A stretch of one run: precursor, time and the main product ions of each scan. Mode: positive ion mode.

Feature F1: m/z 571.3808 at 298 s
571.3800/100
509.3789/10
510.3826/3
527.3243/1
553.3695/1
409.3228/1
511.3622/1
554.3737/1
528.3257/1

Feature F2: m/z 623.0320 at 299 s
623.0311/100
540.0042/90
477.9844/34
558.0151/29
475.9894/18
393.9644/18
455.9821/14
415.9648/12
331.9438/11
413.9719/10
541.0062/10
351.9535/8
457.9785/6
289.9302/4
373.9559/4
287.9355/4
353.9481/4
395.9586/4

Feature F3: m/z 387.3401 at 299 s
95.0562/100
97.0723/85
109.0741/74
81.0384/68
83.0547/62
121.0755/56
133.0768/53
147.0937/49
135.0925/48
119.0588/46
161.1111/42
175.1285/40
123.0909/36
69.0362/34
149.1100/34
315.2929/32
105.0424/29
333.3047/29
111.0901/29
93.0406/27
163.1271/25
79.0230/24
107.0578/23
189.1435/22
137.1085/20
91.0234/18
151.1257/18
177.1420/15

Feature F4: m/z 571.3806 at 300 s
571.3802/100
509.3784/10
510.3819/4
527.3190/1
553.3643/1
511.3654/1
409.3230/1
554.3720/1

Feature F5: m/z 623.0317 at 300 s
623.0317/100
540.0044/92
477.9853/37
558.0152/30
393.9631/22
455.9827/19
475.9910/19
415.9663/13
413.9700/12
331.9438/11
541.0071/11
351.9514/8
289.9315/6
457.9797/6
353.9455/5
395.9599/4
373.9561/4
290.9183/4

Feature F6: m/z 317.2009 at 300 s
149.0734/100
317.1996/40
271.1910/23
133.0765/16
107.0213/13
147.0948/12
147.0580/12
109.0735/12
163.0909/11
150.0768/10
95.0558/10
187.0916/10
229.1424/10
139.0871/10
133.0401/9
243.1947/9
105.0426/8
197.1175/8
121.0745/7
159.0940/7
158.9747/7
98.9461/7
253.1817/7
145.0778/7
211.1281/7
161.1109/7
143.0623/6
227.1283/6

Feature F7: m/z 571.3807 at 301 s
571.3803/100
509.3782/13
510.3824/3
553.3671/1
511.3730/1
409.3227/1
569.3222/1
569.3657/1

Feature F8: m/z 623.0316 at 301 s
623.0312/100
540.0038/87
477.9851/33
558.0153/30
393.9643/19
475.9891/19
455.9823/15
415.9648/11
413.9700/10
331.9440/10
541.0066/9
351.9511/7
289.9326/5
353.9473/5
287.9351/5
457.9815/4
290.9157/4
125.9671/4
269.9239/4
559.0171/4
395.9569/4

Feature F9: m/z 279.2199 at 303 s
95.0564/100
81.0387/76
109.0740/38
67.0210/23
79.0227/21
135.0924/21
107.0592/21
131.0613/20
93.0406/20
121.0764/19
145.0788/12
96.0613/10
137.1091/10
91.0244/10
173.1123/10
149.1095/9
147.0934/8
105.0418/8
279.2205/8
119.0598/6
159.0944/6
163.1252/6
161.1114/6
191.1230/5
123.0889/5
133.0767/5
117.0422/5
82.0431/4

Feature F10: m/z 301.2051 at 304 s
123.0912/100
147.0936/95
109.0741/57
133.0766/56
241.1805/53
199.1304/47
255.1974/46
301.2043/39
145.0775/36
143.0616/33
193.1029/26
131.0613/24
159.0948/23
157.0797/23
171.0957/22
105.0413/22
185.1134/21
173.1119/20
119.0590/20
81.0390/18
217.1049/15
107.0585/15
135.0924/14
165.1051/11
151.0892/11
213.1459/10
242.1845/10
93.0412/10

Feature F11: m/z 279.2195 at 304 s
95.0562/100
81.0385/97
67.0211/61
107.0574/35
109.0742/30
79.0228/24
121.0753/23
135.0929/21
93.0405/20
105.0413/20
119.0595/14
145.0766/13
133.0779/13
131.0614/12
149.1110/10
91.0253/10
173.1149/9
83.0554/9
123.0563/8
123.0916/8
147.0938/8
117.0422/8
159.0969/7
224.1149/7
163.1270/7
82.0415/7
163.0883/7
149.0747/7

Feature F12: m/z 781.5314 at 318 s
781.5324/100
321.2303/5
349.2245/3
481.3188/3
779.4493/2
482.3285/2
184.0542/2
317.2008/2
465.2903/1
483.3050/1
343.2178/1
322.2373/1
484.3026/1
779.5065/1
778.4604/1
295.1324/1
313.2703/1
421.3024/1
161.1090/1
437.1830/1
485.3210/1
133.0745/1
469.3255/1
259.1973/1
350.2220/1
778.5446/1
457.2493/1

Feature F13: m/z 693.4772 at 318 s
693.4772/100
349.2269/4
691.4170/2
365.2200/2
350.2294/2
690.4196/1
109.0739/1
184.0526/1
357.1974/1
339.1804/1
359.2104/1
345.2021/1
295.1409/1
691.5006/1
363.2032/1
221.0971/1
195.0793/1

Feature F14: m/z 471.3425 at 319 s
471.3434/100
469.3278/96
235.1541/63
189.1447/45
317.2003/31
175.1279/28
135.0928/23
217.1424/21
271.1932/18
121.0756/17
423.3199/14
161.1114/14
149.0735/13
173.1131/12
233.1376/12
177.1429/11
95.0566/11
190.1477/11
109.0735/10
191.1607/10
133.0774/9
236.1589/9
107.0589/9
119.0598/8
163.1262/7
215.1265/7
187.1290/7
453.3336/7

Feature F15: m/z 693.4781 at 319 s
693.4769/100
691.4100/3
184.0546/3
349.2258/2
357.1917/1
690.4427/1
359.2123/1
351.2049/1
281.1226/1
365.2195/1
295.1393/1
133.0777/1
377.1747/1
691.2997/1
395.2713/1
317.1987/1
673.4225/1
373.1891/1
303.1759/1
183.0676/1
385.2067/1
367.2549/1
215.1220/1
277.1339/1
308.2208/1
657.3767/1
349.1881/1

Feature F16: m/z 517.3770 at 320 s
255.1972/100
359.2502/58
161.1112/41
256.2019/24
515.3278/20
133.0761/15
147.0928/14
360.2530/11
349.1735/11
107.0575/10
173.1101/7
145.0784/7
184.0527/6
185.1145/6
175.1252/5
109.0774/5
195.0816/5
514.3403/5

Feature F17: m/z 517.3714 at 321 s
517.3685/100
255.1963/14
359.2479/6
161.1118/5
256.2025/3
147.0949/2
145.0796/2
349.1740/2
360.2539/1
515.3358/1
157.0782/1
119.0595/1
109.0737/1
514.3164/1
159.0962/1

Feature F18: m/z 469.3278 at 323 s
469.3273/100
423.3207/27
189.1445/25
467.3105/23
233.1385/19
217.1405/15
175.1272/12
187.1280/11
147.0929/11
205.1419/11
424.3229/10
235.1538/8
133.0776/8
271.1933/7
149.1121/7
405.3059/7
199.1283/6
121.0746/6
191.1262/6
173.1134/6
149.0723/6
135.0905/6
105.0415/6
197.1137/6
466.3022/5
175.0931/5
191.1602/5
81.0383/5

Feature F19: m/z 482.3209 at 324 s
341.2969/100
451.2753/26
342.2998/18
310.2992/15
95.0563/11
341.1611/11
452.2817/10
423.2466/9
479.3029/8
409.2116/7
482.3200/7
154.9864/6
173.1124/6
229.1037/6
123.0910/6
205.0636/5
439.3100/5
109.0740/5
107.0595/5
119.0607/5
315.2186/5
161.1147/5
133.0774/5
285.1950/5
159.0577/5
215.0874/5
467.3014/5
480.2957/5

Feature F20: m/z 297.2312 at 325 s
183.1192/100
95.0559/31
153.1062/31
169.1364/29
121.0748/20
81.0386/17
135.0940/17
109.0743/16
133.0768/15
79.0243/14
119.0624/12
105.0445/12
83.0173/12
107.0576/12
149.1123/11
93.0434/10
125.0692/10
131.0616/9
143.0647/9
83.0549/9
163.1296/8
173.1125/8
251.2214/8
159.0943/8
69.0355/8
155.0636/8
123.0941/8
97.0719/7

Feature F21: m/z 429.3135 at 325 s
429.3127/100
95.0566/22
159.0945/16
145.0775/16
109.0735/15
175.0908/15
105.0431/15
409.3018/13
121.0747/12
199.1298/12
427.3111/10
161.0732/10
107.0585/9
187.0929/9
410.3029/8
135.0950/8
133.0754/8
147.0946/8
149.1123/8
187.1333/8
201.1069/7
93.0398/7
213.1434/7
157.0808/7
189.1084/7
161.1095/7
185.1112/7
83.0546/7

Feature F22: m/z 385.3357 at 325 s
268.2873/100
310.3014/69
292.2902/32
269.2918/26
385.3363/25
311.2969/21
109.0735/21
95.0568/20
97.0716/17
293.2729/16
96.0512/14
135.0931/13
107.0568/13
149.1098/11
83.0546/10
123.0906/10
137.1098/10
97.0371/9
103.0213/8
101.0421/8
81.0382/8
119.0621/8
111.0524/8
121.0770/7
275.2571/7
69.0371/6
93.0425/6
123.0555/6

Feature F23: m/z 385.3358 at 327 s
268.2869/100
310.2997/88
292.2878/54
311.2981/49
385.3360/34
269.2908/29
83.0552/17
97.0724/17
109.0731/17
107.0575/15
149.1091/15
97.0358/15
95.0549/14
103.0212/13
81.0390/13
121.0742/12
135.0930/11
282.3035/11
293.2786/10
96.0529/9
60.0101/9
123.0912/9
69.0371/8
122.0826/7
93.0389/6
85.0696/6
101.0424/6
173.1135/5

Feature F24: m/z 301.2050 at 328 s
133.0772/100
159.0942/41
131.0612/34
173.1125/32
117.0439/21
185.1133/21
109.0744/14
147.0934/14
143.0611/14
145.0789/11
134.0803/10
105.0431/10
255.1978/9
199.1309/8
155.0631/6
211.1317/5
91.0247/5
253.1817/4

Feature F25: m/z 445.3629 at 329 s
427.3515/100
287.1882/80
191.0878/55
175.0923/48
445.3618/46
409.3396/43
269.1768/42
428.3558/31
133.0766/30
173.0765/30
147.0942/24
157.0786/23
109.0741/23
107.0583/22
145.0777/20
161.0753/20
135.0927/20
288.1930/19
159.0946/18
273.1720/18
201.1102/18
161.1112/17
95.0563/17
121.0751/17
251.1649/17
241.1804/15
410.3429/14
149.1095/14

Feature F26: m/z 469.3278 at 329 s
469.3266/100
235.1541/84
467.3093/57
189.1451/56
423.3214/23
175.1277/19
317.1983/18
135.0928/16
217.1410/16
236.1568/14
119.0597/13
233.1365/13
207.1551/13
121.0751/12
173.1111/12
187.1293/11
149.0720/11
271.1910/11
133.0769/10
245.1385/10
95.0562/9
109.0746/9
147.0942/9
205.1412/8
177.1076/8
190.1468/8
403.1709/7
299.1853/7

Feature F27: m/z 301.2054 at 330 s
133.0767/100
131.0605/33
159.0952/32
173.1129/30
117.0441/23
185.1130/13
109.0738/12
143.0624/9
147.0934/8
134.0816/7
145.0778/7
255.1970/6
157.0791/5
129.0450/5
105.0439/4
160.0966/4
95.0585/4
199.1324/4

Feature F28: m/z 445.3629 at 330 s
427.3521/100
287.1879/83
445.3618/71
191.0876/45
175.0921/41
269.1773/40
428.3546/37
409.3392/33
147.0936/28
109.0745/28
95.0564/26
173.0758/24
121.0752/22
135.0928/22
159.0952/22
133.0773/21
157.0789/20
288.1930/19
107.0586/18
145.0790/18
410.3475/18
149.1091/18
161.0748/17
201.1102/16
273.1725/16
199.1305/15
315.2220/15
227.1278/14

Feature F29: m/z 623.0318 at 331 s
623.0319/100
540.0042/82
477.9855/36
558.0147/28
393.9640/21
475.9893/19
455.9827/17
415.9668/12
413.9721/12
541.0074/9
331.9444/9
351.9514/8
289.9329/5
457.9798/5
353.9480/4
373.9572/4
291.9282/4
395.9599/4

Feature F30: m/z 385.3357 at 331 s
268.2863/100
310.3011/64
292.2872/26
269.2906/21
311.2972/16
385.3307/16
109.0742/12
95.0578/11
293.2807/10
101.0431/10
103.0221/10
282.3081/9
97.0372/9
123.0898/8
107.0569/7
111.0541/6
135.0932/6
149.1137/5
97.0702/5
81.0376/5
324.3170/5
79.0211/5
96.0512/5
164.1297/5
100.0469/4
325.2980/4

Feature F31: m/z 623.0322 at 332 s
623.0323/100
540.0047/87
477.9855/33
558.0150/31
393.9641/19
475.9896/18
455.9830/16
413.9706/15
415.9659/13
541.0057/9
331.9442/7
351.9516/6
457.9794/5
289.9312/5
353.9481/5
290.9169/4
333.9397/4
269.9232/4
352.9355/4
291.9256/4

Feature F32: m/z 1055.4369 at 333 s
1055.4374/100
625.2491/4
539.2091/3
711.2865/3
797.3275/2
453.1642/2
367.1295/2
423.3032/2
281.0866/2
969.3942/1
883.3555/1
626.2543/1
195.0435/1
884.3690/1
184.0511/1
798.3383/1
241.0919/1
613.3237/1
385.3385/1
155.0538/1
135.0570/1
219.1073/1
712.2912/1
1052.5857/1
1052.7032/1
279.0893/1

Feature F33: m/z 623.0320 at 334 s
623.0314/100
540.0039/85
477.9852/34
558.0157/24
393.9636/19
475.9901/18
455.9820/17
413.9723/12
415.9662/11
331.9434/11
541.0056/9
351.9501/6
289.9330/5
269.9239/5
457.9762/5
395.9596/4
329.9478/4
287.9367/4
373.9570/4
353.9466/4

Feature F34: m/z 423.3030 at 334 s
423.3027/100
95.0568/9
397.2521/6
145.0776/5
135.0905/3
237.1501/3
407.2849/3
147.0964/3
421.3154/3
119.0590/3
235.1318/3
121.0761/3
163.0888/3
285.1722/3
93.0411/3
123.0910/3
207.0985/3
421.2430/3

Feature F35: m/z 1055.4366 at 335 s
1055.4374/100
539.2095/6
423.3045/4
453.1688/3
797.3254/2
711.2864/2
367.1273/2
626.2439/2
625.2530/2
281.0816/2
712.2852/2
184.0561/1
159.0946/1
883.3537/1
657.4200/1
656.4038/1
333.1974/1
1051.7031/1
1053.6461/1
155.0489/1
135.0923/1
295.1231/1
315.1794/1
368.1380/1
798.3336/1
1052.5524/1

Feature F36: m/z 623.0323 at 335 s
623.0317/100
540.0037/91
477.9850/35
558.0151/31
475.9891/21
393.9640/21
455.9837/16
415.9671/12
413.9711/11
541.0073/11
331.9435/10
351.9522/8
289.9312/6
395.9605/5
457.9786/5
269.9230/4

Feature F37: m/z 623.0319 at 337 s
623.0325/100
540.0056/87
477.9865/32
558.0151/27
393.9647/23
475.9906/21
455.9839/18
415.9678/13
413.9706/11
331.9446/10
541.0103/10
289.9310/6
351.9529/6
545.2190/6
605.2392/5
457.9787/5
353.9477/5
269.9233/4
291.9270/4
373.9565/4
333.9407/4

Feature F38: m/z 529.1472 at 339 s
485.1190/100
529.1476/100
457.1251/84
486.1219/35
413.0967/31
458.1270/31
441.0943/15
439.1125/11
467.1092/11
483.1052/10
414.0995/10
442.0963/6
423.0792/6
527.3320/5
459.1267/5
487.1198/5

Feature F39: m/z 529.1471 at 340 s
485.1199/100
457.1234/90
529.1473/76
413.0946/42
486.1217/29
458.1273/28
441.0913/19
414.1004/12
439.1128/11
467.1076/9
415.1069/6
423.0810/6
442.0936/6
459.1285/6
483.1025/5
487.1261/5
397.1019/5
440.1154/4

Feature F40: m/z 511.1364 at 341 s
467.1092/100
423.0801/89
424.0840/32
468.1140/26
508.3101/24
511.1361/19
509.3226/12
425.0867/9
283.2525/7
467.3037/7
109.0732/7
184.0545/7
104.0790/6
509.2750/6
465.0995/6
256.2514/5
165.0697/5
147.0607/5
143.0457/5
341.2066/4
493.2867/4
209.0960/4

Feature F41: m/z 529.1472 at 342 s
485.1200/100
529.1473/92
457.1238/85
413.0956/34
486.1230/29
458.1274/25
441.0912/16
439.1153/11
467.1095/11
414.0988/11
487.1252/7
397.1010/7
459.1319/5
483.1028/5
442.0950/4
440.1194/4
415.1045/4
468.1139/4

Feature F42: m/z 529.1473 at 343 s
457.1247/100
485.1195/96
529.1465/79
413.0964/46
486.1232/33
458.1278/30
441.0927/17
439.1137/15
414.0984/14
467.1088/13
423.0811/6
468.1107/6
487.1275/5
397.1022/5
412.0857/5
442.0941/5
527.4139/5
483.1086/4
371.0870/4

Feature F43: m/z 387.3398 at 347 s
95.0566/100
109.0742/86
97.0721/75
147.0938/63
83.0546/60
121.0755/60
81.0386/60
133.0767/57
161.1109/57
135.0925/45
123.0906/37
175.1266/37
149.1098/36
315.2952/35
111.0897/35
119.0597/34
105.0422/34
151.0882/33
93.0401/32
163.1278/31
137.1095/30
69.0368/29
107.0573/29
333.3062/29
111.0532/22
137.0717/21
97.0352/20
91.0237/19

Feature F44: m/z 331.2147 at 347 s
331.2142/100
133.0771/12
95.0576/12
93.0398/11
107.0564/10
121.0762/10
315.2936/9
149.1105/8
147.0920/7
91.0247/7
109.0728/7
69.0360/6
105.0407/5

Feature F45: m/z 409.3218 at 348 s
409.3240/100
159.0942/13
157.0790/12
227.1283/11
171.0967/11
242.1941/9
189.1448/8
109.0729/8
209.1118/8
147.0931/8
133.0789/7
181.0817/7
148.9992/7
95.0562/7
406.3477/7
223.1330/7
253.1808/7
407.3015/6
121.0768/6
169.0811/6
145.0781/6
348.2307/6
185.1145/6
185.0782/6
187.1321/6
197.1125/6
161.1123/6
270.1924/5

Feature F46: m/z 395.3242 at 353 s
211.1302/100
157.0801/71
199.1295/66
251.1661/64
253.1808/57
69.0366/52
171.0966/48
183.0977/46
213.1476/45
159.0948/44
197.1129/44
83.0553/42
185.1145/38
225.1466/36
169.0812/35
293.2149/34
223.1310/32
237.1482/31
155.0645/30
145.0774/30
209.1161/28
173.1123/27
377.3116/26
307.2324/23
95.0561/22
109.0747/22
212.1350/22
143.0621/22

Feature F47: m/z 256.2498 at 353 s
256.2486/100
88.0458/11
102.0641/9
116.0805/5

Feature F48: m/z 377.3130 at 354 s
157.0793/100
159.0951/73
377.3130/40
107.0593/15
253.1793/14
171.0935/12
95.0564/10
158.0838/10
142.0542/10
183.0962/9
93.0412/9
149.1093/9
251.1671/8
375.2930/8
252.1762/7
160.0995/7
135.0928/7
81.0387/7
237.1511/7
250.1559/6
197.1141/6
161.1092/5
208.1059/5
109.0723/5
209.1197/5
105.0441/5
131.0612/4
211.1299/4

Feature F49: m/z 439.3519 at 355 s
203.1617/100
191.1603/54
189.1451/45
205.1777/23
135.0926/20
147.0942/19
149.1093/19
121.0753/17
133.0770/16
107.0584/16
163.1276/14
119.0593/14
95.0564/14
201.1463/13
204.1646/12
192.1659/11
249.1730/10
161.1102/10
123.0907/9
187.1303/9
190.1482/8
175.1281/8
137.1066/8
217.1775/8
167.0835/8
215.1619/7
109.0733/7
439.3473/7

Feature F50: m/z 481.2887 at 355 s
481.2886/100
355.2162/47
356.2197/11
373.2286/2
357.2233/2

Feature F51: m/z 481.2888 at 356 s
481.2886/100
355.2156/53
356.2200/13

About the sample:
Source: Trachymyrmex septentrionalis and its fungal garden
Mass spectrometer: impact HD
Study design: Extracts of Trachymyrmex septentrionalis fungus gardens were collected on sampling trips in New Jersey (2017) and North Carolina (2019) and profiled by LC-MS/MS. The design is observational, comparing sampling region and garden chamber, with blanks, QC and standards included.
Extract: dichloromethane:methanol 2:1
Material: fungus garden
Latitude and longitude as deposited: 34.59 N, 78.45 W
Title: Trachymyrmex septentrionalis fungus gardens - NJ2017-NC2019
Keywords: Trachymyrmex septentrionalis, Fungus garden, Fungus-growing ants
